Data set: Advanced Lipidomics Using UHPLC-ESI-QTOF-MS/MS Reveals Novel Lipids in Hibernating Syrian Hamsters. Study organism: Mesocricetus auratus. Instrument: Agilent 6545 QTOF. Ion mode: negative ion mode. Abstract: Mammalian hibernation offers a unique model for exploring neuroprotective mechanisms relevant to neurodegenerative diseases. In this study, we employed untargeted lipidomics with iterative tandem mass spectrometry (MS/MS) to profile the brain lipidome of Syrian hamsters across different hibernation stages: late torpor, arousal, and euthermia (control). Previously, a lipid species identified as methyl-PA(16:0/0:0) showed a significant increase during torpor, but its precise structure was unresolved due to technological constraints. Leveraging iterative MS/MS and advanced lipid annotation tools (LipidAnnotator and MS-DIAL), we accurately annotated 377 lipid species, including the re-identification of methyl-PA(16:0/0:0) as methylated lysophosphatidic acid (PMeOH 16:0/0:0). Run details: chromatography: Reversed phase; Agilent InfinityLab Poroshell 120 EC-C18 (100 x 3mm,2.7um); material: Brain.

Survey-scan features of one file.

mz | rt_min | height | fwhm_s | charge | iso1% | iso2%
776.415 | 5.66 | 6.4e2 | 5 | - | - | -
715.972 | 5.66 | 1.1e3 | 59 | - | - | -
99.972 | 5.67 | 1.3e3 | 11 | - | - | -
734.913 | 5.67 | 1.7e3 | 5 | 2 | 83 | -
442.389 | 5.68 | 7.5e2 | 4 | - | - | -
775.914 | 5.69 | 7.3e2 | 5 | - | - | -
393.317 | 5.69 | 6.0e2 | 16 | - | - | -
798.527 | 5.69 | 1.1e3 | 4 | 1 | 56 | -
142.020 | 5.70 | 6.2e2 | 6 | - | - | -
158.938 | 5.71 | 5.9e2 | 5 | - | - | -
1098.549 | 5.74 | 1.4e3 | 5 | - | - | -
477.358 | 5.74 | 9.5e2 | 4 | - | - | -
782.533 | 5.74 | 8.2e2 | 5 | - | - | -
468.405 | 5.75 | 1.4e3 | 6 | 1 | 45 | -
1109.038 | 5.76 | 1.1e3 | 5 | 2 | 110 | -
517.400 | 5.76 | 6.1e2 | 5 | - | - | -
1098.047 | 5.76 | 1.3e3 | 5 | 1 | 94 | -
862.616 | 5.76 | 1.0e3 | 5 | 1 | 58 | -
1099.552 | 5.76 | 8.4e2 | 2 | - | - | -
455.278 | 5.76 | 7.4e2 | 28 | - | - | -
182.970 | 5.76 | 6.4e2 | 34 | - | - | -
1150.039 | 5.76 | 5.9e2 | 5 | 2 | 111 | -
419.301 | 5.77 | 5.9e2 | 16 | - | - | -
469.296 | 5.78 | 1.1e3 | 30 | - | - | -
743.539 | 5.78 | 7.1e2 | 6 | - | - | -
499.378 | 5.79 | 1.2e3 | 4 | - | - | -
742.538 | 5.80 | 1.1e3 | 6 | - | - | -
439.378 | 5.81 | 1.6e3 | 47 | - | - | -
881.517 | 5.83 | 1.7e3 | 4 | 1 | 52 | 19
1077.042 | 5.85 | 2.3e3 | 5 | 2 | 111 | -
1129.034 | 5.85 | 9.3e2 | 5 | 2 | 116 | -
832.570 | 5.85 | 9.1e2 | 6 | - | - | -
1089.537 | 5.85 | 6.6e2 | 6 | - | - | -
1088.033 | 5.85 | 1.6e3 | 6 | 2 | 111 | -
253.216 | 5.85 | 6.5e2 | 4 | - | - | -
269.212 | 5.85 | 8.0e2 | 4 | - | - | -
408.347 | 5.85 | 6.5e2 | 5 | - | - | -
1130.038 | 5.85 | 6.0e2 | 7 | - | - | -
1078.547 | 5.86 | 9.4e2 | 4 | - | - | -
892.627 | 5.86 | 8.4e2 | 6 | - | - | -
807.503 | 5.86 | 7.2e2 | 6 | - | - | -
1089.036 | 5.86 | 1.5e3 | 4 | - | - | -
919.646 | 5.87 | 9.2e2 | 4 | - | - | -
856.651 | 5.88 | 2.7e3 | 7 | 1 | 63 | 18
411.384 | 5.88 | 6.6e2 | 24 | - | - | -
638.536 | 5.88 | 2.1e3 | 5 | 1 | 45 | -
641.510 | 5.88 | 8.7e2 | 5 | - | - | -
121.029 | 5.89 | 7.6e2 | 4 | - | - | -
780.527 | 5.90 | 1.3e3 | 5 | 1 | 52 | -
295.227 | 5.90 | 6.2e2 | 6 | - | - | -
473.385 | 5.91 | 1.7e3 | 4 | - | - | -
479.372 | 5.91 | 6.5e2 | 5 | - | - | -
733.548 | 5.92 | 1.0e3 | 4 | 1 | 49 | -
782.533 | 5.92 | 5.8e2 | 6 | - | - | -
474.388 | 5.93 | 7.8e2 | 4 | - | - | -
146.967 | 5.96 | 7.4e2 | 19 | - | - | -
167.975 | 5.96 | 7.3e2 | 7 | - | - | -
228.938 | 5.96 | 6.6e2 | 15 | - | - | -
833.517 | 5.97 | 7.0e2 | 7 | 1 | 47 | -
158.938 | 5.98 | 5.9e2 | 10 | - | - | -
417.334 | 6.00 | 2.0e3 | 4 | - | - | -
469.301 | 6.00 | 7.5e2 | 3 | - | - | -
418.337 | 6.02 | 6.7e2 | 6 | - | - | -
939.519 | 6.02 | 8.9e2 | 5 | - | - | -
904.619 | 6.02 | 8.2e2 | 7 | 1 | 63 | -
126.058 | 6.02 | 6.3e2 | 11 | - | - | -
183.004 | 6.03 | 6.8e2 | 13 | - | - | -
793.504 | 6.04 | 9.1e2 | 5 | 1 | 59 | -
168.972 | 6.04 | 1.7e3 | 35 | - | - | -
566.478 | 6.04 | 1.3e3 | 5 | 1 | 36 | -
569.451 | 6.05 | 6.3e2 | 4 | - | - | -
719.486 | 6.06 | 9.7e2 | 6 | - | - | -
792.528 | 6.06 | 6.0e2 | 6 | - | - | -
790.503 | 6.06 | 8.1e2 | 4 | - | - | -
916.591 | 6.06 | 7.1e2 | 6 | 1 | 60 | -
834.585 | 6.07 | 2.0e3 | 10 | 1 | 57 | -
878.612 | 6.08 | 1.4e3 | 5 | 1 | 53 | 20
862.616 | 6.09 | 1.2e3 | 6 | 1 | 56 | -
451.331 | 6.12 | 6.5e2 | 7 | - | - | -
804.519 | 6.12 | 8.7e2 | 6 | 1 | 81 | -
449.339 | 6.13 | 9.2e2 | 4 | - | - | -
883.532 | 6.13 | 7.4e2 | 4 | 1 | 45 | -
98.940 | 6.15 | 8.0e2 | 8 | - | - | -
806.541 | 6.15 | 7.5e2 | 11 | 1 | 60 | -
411.347 | 6.16 | 7.0e2 | 11 | - | - | -
716.522 | 6.16 | 6.2e2 | 7 | - | - | -
946.927 | 6.17 | 5.9e2 | 6 | - | - | -
1626.868 | 6.17 | 1.2e3 | 5 | - | - | -
771.931 | 6.17 | 1.9e3 | 5 | 2 | 94 | -
840.656 | 6.17 | 1.5e3 | 8 | 1 | 56 | -
1566.848 | 6.17 | 1.2e3 | 6 | 1 | 86 | 41
904.653 | 6.17 | 1.1e3 | 3 | 1 | 41 | -
876.632 | 6.17 | 7.5e2 | 6 | 1 | 58 | -
806.497 | 6.17 | 7.2e2 | 13 | - | - | -
101.060 | 6.17 | 6.9e2 | 4 | - | - | -
96.960 | 6.17 | 6.8e2 | 14 | - | - | -
499.400 | 6.18 | 1.3e3 | 5 | - | - | -
319.231 | 6.18 | 7.0e2 | 10 | - | - | -
102.932 | 6.18 | 6.7e2 | 10 | - | - | -
1627.872 | 6.19 | 1.1e3 | 5 | - | - | -
469.294 | 6.19 | 1.0e3 | 3 | - | - | -
594.455 | 6.19 | 6.4e2 | 6 | 1 | 38 | -
801.942 | 6.19 | 3.5e3 | 5 | 2 | 85 | -
903.651 | 6.19 | 1.3e3 | 4 | - | - | -
1648.850 | 6.20 | 6.1e2 | 6 | - | - | -
769.501 | 6.20 | 1.7e3 | 5 | - | - | -
745.501 | 6.20 | 1.3e3 | 5 | 1 | 42 | -
127.054 | 6.21 | 1.6e3 | 15 | - | - | -
770.505 | 6.22 | 8.4e2 | 6 | - | - | -
98.939 | 6.22 | 7.4e2 | 15 | - | - | -
469.300 | 6.23 | 7.6e2 | 2 | - | - | -
132.922 | 6.23 | 5.9e2 | 12 | - | - | -
469.296 | 6.30 | 7.8e2 | 5 | - | - | -
953.001 | 6.31 | 1.0e3 | 6 | - | - | -
780.518 | 6.31 | 6.8e2 | 4 | 1 | 55 | -
228.938 | 6.31 | 5.9e2 | 8 | - | - | -
952.499 | 6.32 | 9.6e2 | 5 | 1 | 65 | -
756.518 | 6.32 | 6.2e2 | 6 | - | - | -
93.034 | 6.32 | 6.1e2 | 3 | - | - | -
427.018 | 6.33 | 6.4e2 | 17 | - | - | -
469.300 | 6.33 | 9.0e2 | 11 | - | - | -
904.543 | 6.36 | 2.1e3 | 5 | 1 | 53 | 24
838.640 | 6.36 | 6.1e2 | 9 | - | - | -
742.537 | 6.36 | 7.2e2 | 6 | - | - | -
469.293 | 6.38 | 8.5e2 | 2 | - | - | -
986.545 | 6.38 | 7.9e2 | 5 | 1 | 50 | -
253.217 | 6.38 | 6.1e2 | 21 | - | - | -
942.486 | 6.39 | 1.3e3 | 5 | 1 | 59 | -
931.495 | 6.39 | 2.4e3 | 6 | 2 | 96 | -
932.497 | 6.40 | 1.4e3 | 6 | - | - | -
455.277 | 6.40 | 5.9e2 | 34 | - | - | -
96.960 | 6.40 | 5.9e2 | 5 | - | - | -
1013.999 | 6.41 | 6.1e2 | 7 | - | - | -
779.591 | 6.41 | 7.3e2 | 5 | 1 | 74 | -
782.496 | 6.41 | 5.9e2 | 13 | - | - | -
942.987 | 6.42 | 1.1e3 | 5 | - | - | -
983.992 | 6.42 | 7.0e2 | 19 | - | - | -
669.531 | 6.46 | 9.4e2 | 4 | 1 | 44 | -
815.483 | 6.46 | 6.1e2 | 5 | - | - | -
469.294 | 6.46 | 6.0e2 | 1 | - | - | -
468.281 | 6.47 | 1.6e3 | 3 | - | - | -
383.316 | 6.48 | 6.1e2 | 10 | - | - | -
379.357 | 6.49 | 1.2e3 | 5 | 1 | 31 | -
481.426 | 6.49 | 7.1e2 | 20 | - | - | -
469.294 | 6.50 | 6.6e2 | 4 | - | - | -
972.497 | 6.51 | 8.5e2 | 5 | 2 | 79 | -
468.297 | 6.51 | 1.9e3 | 2 | - | - | -
117.019 | 6.52 | 5.9e2 | 7 | - | - | -
228.938 | 6.52 | 5.9e2 | 8 | - | - | -
932.998 | 6.53 | 6.4e2 | 3 | - | - | -
116.972 | 6.54 | 7.3e2 | 27 | - | - | -
393.356 | 6.55 | 7.3e2 | 6 | - | - | -
997.012 | 6.55 | 8.5e2 | 51 | - | - | -
767.496 | 6.55 | 6.9e2 | 4 | 1 | 55 | -
661.472 | 6.56 | 1.6e3 | 6 | 1 | 19 | -
741.468 | 6.56 | 9.4e2 | 6 | - | - | -
395.313 | 6.57 | 1.7e3 | 146 | - | - | -
798.529 | 6.57 | 9.0e2 | 5 | 1 | 41 | -
392.353 | 6.57 | 2.2e3 | 5 | - | - | -
982.994 | 6.58 | 1.7e3 | 120 | - | - | -
890.552 | 6.59 | 6.7e2 | 6 | - | - | -
469.005 | 6.59 | 5.9e2 | 1 | - | - | -
96.960 | 6.60 | 6.6e2 | 7 | - | - | -
848.555 | 6.60 | 1.9e3 | 5 | 1 | 53 | -
213.058 | 6.60 | 5.9e2 | 9 | - | - | -
468.282 | 6.61 | 1.8e3 | 40 | - | - | -
453.394 | 6.61 | 1.5e3 | 34 | 1 | 36 | -
970.550 | 6.61 | 1.4e3 | 5 | 1 | 56 | -
654.531 | 6.61 | 8.3e2 | 6 | - | - | -
156.943 | 6.61 | 6.8e2 | 10 | - | - | -
657.504 | 6.61 | 7.2e2 | 4 | - | - | -
625.462 | 6.61 | 7.1e2 | 6 | - | - | -
992.532 | 6.61 | 6.9e2 | 5 | - | - | -
888.548 | 6.62 | 3.6e3 | 5 | 1 | 52 | -
695.546 | 6.62 | 6.9e2 | 10 | - | - | -
469.297 | 6.62 | 9.9e2 | 11 | - | - | -
1052.553 | 6.63 | 6.4e2 | 5 | - | - | -
545.385 | 6.66 | 1.1e3 | 6 | - | - | -
686.527 | 6.68 | 6.3e2 | 10 | - | - | -
102.932 | 6.68 | 6.1e2 | 1 | - | - | -
832.560 | 6.69 | 1.6e3 | 6 | - | - | -
794.516 | 6.69 | 6.3e2 | 8 | - | - | -
102.965 | 6.70 | 7.8e2 | 3 | - | - | -
345.015 | 6.70 | 6.2e2 | 5 | - | - | -
236.078 | 6.70 | 2.1e3 | 175 | - | - | -
685.524 | 6.71 | 1.2e3 | 12 | - | - | -
874.570 | 6.71 | 6.3e2 | 9 | - | - | -
747.496 | 6.71 | 9.3e2 | 6 | 1 | 65 | -
793.513 | 6.71 | 1.1e3 | 7 | - | - | -
791.483 | 6.71 | 9.0e2 | 5 | - | - | -
873.487 | 6.72 | 6.5e2 | 5 | - | - | -
176.949 | 6.73 | 5.9e2 | 12 | - | - | -
519.281 | 6.76 | 6.9e2 | 12 | - | - | -
822.529 | 6.77 | 6.2e2 | 6 | - | - | -
101.967 | 6.78 | 1.2e3 | 4 | - | - | -
638.536 | 6.79 | 7.8e2 | 12 | - | - | -
439.320 | 6.79 | 6.1e2 | 9 | - | - | -
809.517 | 6.79 | 3.2e3 | 6 | 1 | 41 | 18
824.555 | 6.80 | 2.5e3 | 5 | 1 | 44 | 23
673.480 | 6.81 | 2.7e3 | 7 | 1 | 46 | -
669.530 | 6.81 | 1.2e3 | 10 | 1 | 53 | -
253.083 | 6.81 | 6.8e2 | 3 | - | - | -
98.939 | 6.81 | 8.1e2 | 4 | - | - | -
487.400 | 6.81 | 7.1e2 | 4 | - | - | -
782.532 | 6.81 | 7.2e2 | 8 | - | - | -
101.060 | 6.81 | 6.2e2 | 30 | - | - | -
427.017 | 6.83 | 6.0e2 | 32 | - | - | -
147.004 | 6.85 | 1.0e3 | 57 | - | - | -
735.496 | 6.85 | 8.6e2 | 5 | - | - | -
352.999 | 6.85 | 6.5e2 | 9 | - | - | -
832.560 | 6.85 | 1.9e3 | 7 | 1 | 50 | -
143.991 | 6.85 | 7.9e2 | 8 | - | - | -
124.967 | 6.85 | 7.4e2 | 12 | - | - | -
403.358 | 6.85 | 6.8e2 | 4 | - | - | -
168.972 | 6.86 | 2.0e3 | 36 | - | - | -
941.003 | 6.86 | 2.3e3 | 169 | - | - | -
228.938 | 6.88 | 7.7e2 | 18 | - | - | -
146.967 | 6.89 | 8.4e2 | 21 | - | - | -
687.487 | 6.89 | 7.0e2 | 6 | - | - | -
142.020 | 6.89 | 6.1e2 | 22 | - | - | -
172.830 | 6.89 | 6.7e2 | 18 | - | - | -
167.976 | 6.90 | 6.8e2 | 9 | - | - | -
102.965 | 6.90 | 7.6e2 | 19 | - | - | -
686.484 | 6.91 | 2.3e3 | 7 | - | - | -
158.938 | 6.92 | 6.5e2 | 9 | - | - | -
383.316 | 6.92 | 6.1e2 | 26 | - | - | -
636.520 | 6.92 | 1.0e3 | 6 | - | - | -
917.536 | 6.94 | 1.2e3 | 8 | - | - | -
999.538 | 6.95 | 6.9e2 | 9 | - | - | -
517.298 | 6.95 | 5.9e2 | 28 | - | - | -
909.549 | 6.96 | 2.2e3 | 6 | 1 | 54 | 22
115.920 | 6.96 | 1.3e3 | 4 | - | - | -
918.540 | 6.96 | 6.5e2 | 7 | - | - | -
723.496 | 6.97 | 1.7e3 | 6 | 1 | 45 | -
667.514 | 6.97 | 8.5e2 | 14 | - | - | -
858.576 | 6.97 | 9.1e2 | 7 | - | - | -
780.517 | 6.97 | 6.5e2 | 4 | 1 | 47 | -
837.542 | 6.98 | 1.4e3 | 7 | - | - | -
469.300 | 6.99 | 7.5e2 | 9 | - | - | -
695.545 | 6.99 | 6.8e2 | 10 | - | - | -
111.004 | 7.00 | 8.5e2 | 3 | - | - | -
117.019 | 7.00 | 6.6e2 | 2 | - | - | -
156.943 | 7.01 | 6.3e2 | 13 | - | - | -
482.298 | 7.01 | 6.7e2 | 4 | - | - | -
170.833 | 7.03 | 7.8e2 | 3 | - | - | -
183.005 | 7.03 | 9.2e2 | 1 | - | - | -
809.509 | 7.06 | 1.7e3 | 6 | - | - | -
721.501 | 7.06 | 1.8e3 | 6 | 1 | 51 | -
544.449 | 7.07 | 1.0e3 | 5 | - | - | -
890.562 | 7.07 | 8.0e2 | 7 | - | - | -
508.472 | 7.07 | 6.6e2 | 8 | - | - | -
572.472 | 7.08 | 7.1e2 | 6 | - | - | -
96.976 | 7.09 | 1.7e3 | 86 | - | - | -
570.501 | 7.09 | 6.8e2 | 8 | - | - | -
810.512 | 7.09 | 8.1e2 | 5 | 1 | 46 | -
158.938 | 7.09 | 6.3e2 | 7 | - | - | -
571.468 | 7.10 | 2.1e3 | 6 | - | - | -
622.465 | 7.13 | 7.0e2 | 8 | - | - | -
861.548 | 7.13 | 2.5e3 | 9 | 1 | 58 | -
396.316 | 7.16 | 6.9e2 | 13 | - | - | -
529.462 | 7.16 | 9.5e2 | 5 | 1 | 47 | -
843.583 | 7.17 | 3.6e3 | 6 | - | - | -
699.495 | 7.17 | 1.7e3 | 7 | 1 | 60 | -
227.201 | 7.18 | 1.3e3 | 7 | - | - | -
279.232 | 7.18 | 7.3e2 | 4 | - | - | -
242.176 | 7.18 | 6.7e2 | 6 | - | - | -
844.586 | 7.18 | 1.8e3 | 6 | 1 | 33 | -
925.586 | 7.19 | 2.2e3 | 7 | 1 | 59 | -
497.359 | 7.19 | 1.7e3 | 3 | - | - | -
787.574 | 7.19 | 7.2e2 | 6 | - | - | -
1007.590 | 7.20 | 1.2e3 | 6 | - | - | -
983.019 | 7.20 | 9.3e2 | 4 | - | - | -
738.624 | 7.20 | 7.0e2 | 5 | - | - | -
467.410 | 7.21 | 1.1e3 | 6 | - | - | -
693.529 | 7.21 | 7.5e2 | 7 | - | - | -
1049.554 | 7.21 | 1.5e3 | 5 | 1 | 65 | 25
711.540 | 7.21 | 6.1e2 | 4 | - | - | -
967.552 | 7.22 | 3.2e3 | 5 | 1 | 59 | 21
911.523 | 7.22 | 7.9e2 | 8 | 1 | 57 | -
673.480 | 7.22 | 2.0e3 | 8 | 1 | 54 | -
737.538 | 7.22 | 1.0e3 | 5 | 1 | 39 | 48
1131.559 | 7.22 | 7.5e2 | 5 | 1 | 79 | -
507.354 | 7.23 | 2.5e3 | 10 | 1 | 44 | 19
829.520 | 7.23 | 1.5e3 | 7 | 1 | 61 | 20
1089.591 | 7.23 | 7.4e2 | 2 | - | - | -
580.395 | 7.23 | 2.0e3 | 11 | - | - | -
859.512 | 7.23 | 1.2e3 | 5 | 1 | 47 | -
116.929 | 7.24 | 1.6e3 | 8 | - | - | -
482.324 | 7.24 | 6.8e2 | 10 | - | - | -
741.593 | 7.24 | 6.7e2 | 2 | - | - | -
635.008 | 7.24 | 6.3e2 | 6 | - | - | -
182.970 | 7.24 | 6.9e2 | 9 | - | - | -
471.002 | 7.24 | 6.8e2 | 6 | - | - | -
265.008 | 7.24 | 5.9e2 | 9 | - | - | -
387.026 | 7.25 | 2.4e3 | 8 | 1 | 17 | -
511.017 | 7.25 | 2.2e3 | 8 | - | - | -
593.020 | 7.25 | 2.1e3 | 6 | 1 | 16 | -
365.267 | 7.25 | 7.4e2 | 9 | - | - | -
305.022 | 7.25 | 1.7e3 | 8 | - | - | -
223.019 | 7.25 | 1.4e3 | 6 | - | - | -
574.972 | 7.25 | 8.6e2 | 6 | - | - | -
492.969 | 7.25 | 7.8e2 | 6 | - | - | -
821.533 | 7.25 | 2.2e3 | 5 | 1 | 70 | -
469.028 | 7.25 | 1.6e3 | 8 | 1 | 23 | -
429.014 | 7.25 | 1.1e3 | 7 | - | - | -
561.350 | 7.25 | 8.5e2 | 6 | - | - | -
410.967 | 7.25 | 7.0e2 | 3 | - | - | -
64.005 | 7.25 | 6.3e2 | 4 | - | - | -
306.995 | 7.25 | 6.2e2 | 6 | - | - | -
347.011 | 7.26 | 1.9e3 | 10 | - | - | -
172.998 | 7.26 | 1.6e3 | 6 | - | - | -
99.023 | 7.26 | 1.3e3 | 7 | - | - | -
485.272 | 7.26 | 1.2e3 | 5 | 1 | 34 | -
523.331 | 7.26 | 1.1e3 | 10 | - | - | -
846.547 | 7.26 | 9.7e2 | 8 | - | - | -
489.317 | 7.26 | 7.5e2 | 5 | - | - | -
353.203 | 7.26 | 6.5e2 | 2 | - | - | -
84.011 | 7.26 | 1.8e3 | 6 | - | - | -
309.173 | 7.26 | 1.1e3 | 6 | - | - | -
533.359 | 7.26 | 1.1e3 | 7 | - | - | -
96.960 | 7.26 | 1.0e3 | 6 | - | - | -
928.549 | 7.26 | 8.6e2 | 6 | - | - | -
821.553 | 7.27 | 3.1e3 | 4 | - | - | -
297.152 | 7.27 | 2.4e3 | 7 | - | - | -
659.467 | 7.27 | 2.0e3 | 4 | 1 | 43 | 18
265.147 | 7.27 | 1.7e3 | 6 | - | - | -
149.979 | 7.27 | 1.7e3 | 7 | - | - | -
292.203 | 7.27 | 1.3e3 | 8 | - | - | -
553.004 | 7.27 | 7.2e2 | 4 | - | - | -
863.569 | 7.27 | 6.7e2 | 5 | - | - | -
810.530 | 7.27 | 6.1e2 | 6 | - | - | -
481.324 | 7.28 | 2.3e3 | 11 | - | - | -
123.968 | 7.28 | 2.0e3 | 6 | - | - | -
340.203 | 7.28 | 1.5e3 | 7 | - | - | -
452.355 | 7.28 | 1.2e3 | 5 | - | - | -
698.963 | 7.28 | 6.5e2 | 5 | - | - | -
656.975 | 7.28 | 6.3e2 | 6 | - | - | -
150.999 | 7.28 | 6.0e2 | 6 | - | - | -
818.533 | 7.28 | 3.4e3 | 5 | 1 | 50 | -
319.231 | 7.28 | 2.3e3 | 6 | 1 | 27 | -
711.496 | 7.28 | 1.6e3 | 8 | 1 | 57 | 25
742.538 | 7.28 | 9.9e2 | 6 | 1 | 57 | -
785.497 | 7.28 | 9.5e2 | 6 | - | - | -
675.022 | 7.28 | 8.3e2 | 8 | - | - | -
800.588 | 7.28 | 7.6e2 | 6 | 1 | 59 | -
537.342 | 7.28 | 6.1e2 | 7 | - | - | -
821.561 | 7.28 | 2.9e3 | 5 | - | - | -
393.373 | 7.28 | 1.4e3 | 8 | - | - | -
775.510 | 7.28 | 1.2e3 | 6 | - | - | -
499.356 | 7.28 | 9.9e2 | 7 | 1 | 38 | -
825.585 | 7.28 | 6.1e2 | 5 | - | - | -
776.543 | 7.29 | 2.6e3 | 5 | 1 | 49 | 46
1102.518 | 7.29 | 2.3e3 | 6 | - | - | -
124.966 | 7.29 | 1.2e3 | 7 | - | - | -
1185.524 | 7.29 | 7.6e2 | 7 | - | - | -
803.563 | 7.29 | 2.6e3 | 4 | 1 | 57 | 23
826.583 | 7.29 | 2.4e3 | 4 | 1 | 44 | -
119.924 | 7.29 | 2.0e3 | 8 | - | - | -
65.002 | 7.29 | 1.4e3 | 6 | - | - | -
735.496 | 7.29 | 1.3e3 | 6 | 1 | 59 | -
419.302 | 7.29 | 9.0e2 | 9 | - | - | -
1020.516 | 7.30 | 3.2e3 | 7 | 1 | 58 | 23
740.567 | 7.30 | 2.3e3 | 6 | 1 | 63 | -
806.575 | 7.30 | 1.1e3 | 4 | 1 | 46 | -
489.375 | 7.30 | 8.4e2 | 6 | - | - | -
172.002 | 7.30 | 7.8e2 | 7 | - | - | -
779.545 | 7.30 | 6.0e2 | 5 | - | - | -
466.309 | 7.30 | 2.2e3 | 11 | - | - | -
306.218 | 7.30 | 1.1e3 | 8 | - | - | -
920.612 | 7.30 | 7.1e2 | 5 | - | - | -
293.176 | 7.31 | 2.2e3 | 18 | - | - | -
744.519 | 7.31 | 2.0e3 | 5 | 1 | 52 | 14
1103.521 | 7.31 | 1.3e3 | 8 | - | - | -
1044.457 | 7.31 | 7.1e2 | 7 | 1 | 53 | -
521.368 | 7.32 | 7.4e2 | 12 | - | - | -
878.492 | 7.32 | 7.3e2 | 10 | - | - | -
1266.524 | 7.32 | 6.0e2 | 6 | 1 | 58 | -
837.535 | 7.32 | 1.6e3 | 8 | - | - | -
1184.520 | 7.32 | 1.1e3 | 6 | - | - | -
865.501 | 7.32 | 1.0e3 | 13 | - | - | -
888.579 | 7.32 | 6.3e2 | 3 | - | - | -
983.017 | 7.33 | 8.1e2 | 5 | - | - | -
581.394 | 7.34 | 1.1e3 | 11 | - | - | -
864.497 | 7.34 | 2.3e3 | 12 | - | - | -
695.545 | 7.34 | 6.4e2 | 7 | 1 | 54 | -
832.549 | 7.35 | 2.9e3 | 6 | 1 | 53 | -
735.540 | 7.35 | 3.7e3 | 4 | 1 | 47 | -
496.363 | 7.36 | 8.6e2 | 5 | - | - | -
782.494 | 7.36 | 3.5e3 | 14 | 1 | 53 | -
947.503 | 7.36 | 6.9e2 | 11 | - | - | -
134.894 | 7.36 | 5.9e2 | 6 | - | - | -
621.508 | 7.37 | 7.9e2 | 7 | - | - | -
497.359 | 7.38 | 1.5e3 | 6 | - | - | -
620.504 | 7.38 | 1.7e3 | 7 | - | - | -
946.500 | 7.38 | 1.2e3 | 11 | - | - | -
649.484 | 7.39 | 8.8e2 | 6 | - | - | -
758.577 | 7.40 | 1.9e3 | 6 | - | - | -
498.360 | 7.40 | 9.3e2 | 10 | - | - | -
784.571 | 7.40 | 9.0e2 | 9 | - | - | -
571.468 | 7.40 | 7.1e2 | 7 | - | - | -
